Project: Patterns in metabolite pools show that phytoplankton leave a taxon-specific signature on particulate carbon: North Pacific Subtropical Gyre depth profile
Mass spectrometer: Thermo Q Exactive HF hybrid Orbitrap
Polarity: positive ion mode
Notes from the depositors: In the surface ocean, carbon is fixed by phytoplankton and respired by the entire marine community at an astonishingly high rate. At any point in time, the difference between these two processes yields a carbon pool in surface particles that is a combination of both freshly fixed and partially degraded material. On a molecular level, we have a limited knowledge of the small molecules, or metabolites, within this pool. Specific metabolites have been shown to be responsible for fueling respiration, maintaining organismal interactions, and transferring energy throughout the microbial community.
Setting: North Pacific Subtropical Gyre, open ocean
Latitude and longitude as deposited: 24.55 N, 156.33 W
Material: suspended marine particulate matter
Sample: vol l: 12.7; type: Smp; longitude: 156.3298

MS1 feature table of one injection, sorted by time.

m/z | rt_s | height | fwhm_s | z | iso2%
155.994 | 20 | 1.6e5 | 29 | - | -
174.088 | 20 | 1.3e5 | 29 | - | -
196.550 | 20 | 9.1e4 | 13 | - | -
208.575 | 20 | 4.6e4 | 11 | - | -
110.522 | 20 | 3.1e5 | 9 | - | -
118.069 | 20 | 1.3e5 | 28 | - | -
154.134 | 20 | 9.5e4 | 29 | - | -
184.108 | 20 | 8.4e4 | 29 | - | -
186.124 | 20 | 5.9e4 | 28 | - | -
111.541 | 20 | 5.7e4 | 5 | - | -
219.174 | 20 | 5.6e4 | 27 | - | -
160.108 | 20 | 1.6e5 | 29 | - | -
129.122 | 20 | 6.1e4 | 29 | - | -
183.124 | 21 | 1.7e5 | 29 | - | -
214.064 | 21 | 9.8e4 | 22 | - | -
176.103 | 21 | 7.0e4 | 29 | - | -
213.283 | 21 | 6.7e4 | 15 | - | -
107.050 | 21 | 5.1e4 | 5 | - | -
146.129 | 21 | 7.3e4 | 29 | - | -
204.098 | 21 | 4.6e4 | 8 | - | -
99.532 | 22 | 8.0e4 | 28 | - | -
186.185 | 22 | 1.8e5 | 29 | - | -
171.102 | 22 | 1.2e5 | 2 | - | -
159.102 | 22 | 1.0e5 | 3 | - | -
339.069 | 22 | 9.9e4 | 25 | - | -
217.107 | 22 | 9.0e4 | 26 | - | -
159.113 | 22 | 8.9e4 | 29 | - | -
173.117 | 22 | 8.4e4 | 11 | - | -
141.077 | 22 | 8.0e4 | 26 | - | -
167.549 | 22 | 6.9e4 | 29 | - | -
211.170 | 22 | 5.9e4 | 25 | - | -
165.137 | 22 | 5.7e4 | 2 | - | -
227.164 | 22 | 4.5e4 | 6 | - | -
90.056 | 22 | 5.1e5 | 30 | - | -
104.071 | 22 | 4.5e5 | 30 | - | -
158.154 | 22 | 3.8e5 | 26 | - | -
158.129 | 22 | 4.9e4 | 14 | - | -
172.170 | 22 | 4.9e4 | 16 | - | -
120.085 | 22 | 4.6e4 | 11 | - | -
100.087 | 23 | 5.8e5 | 29 | - | -
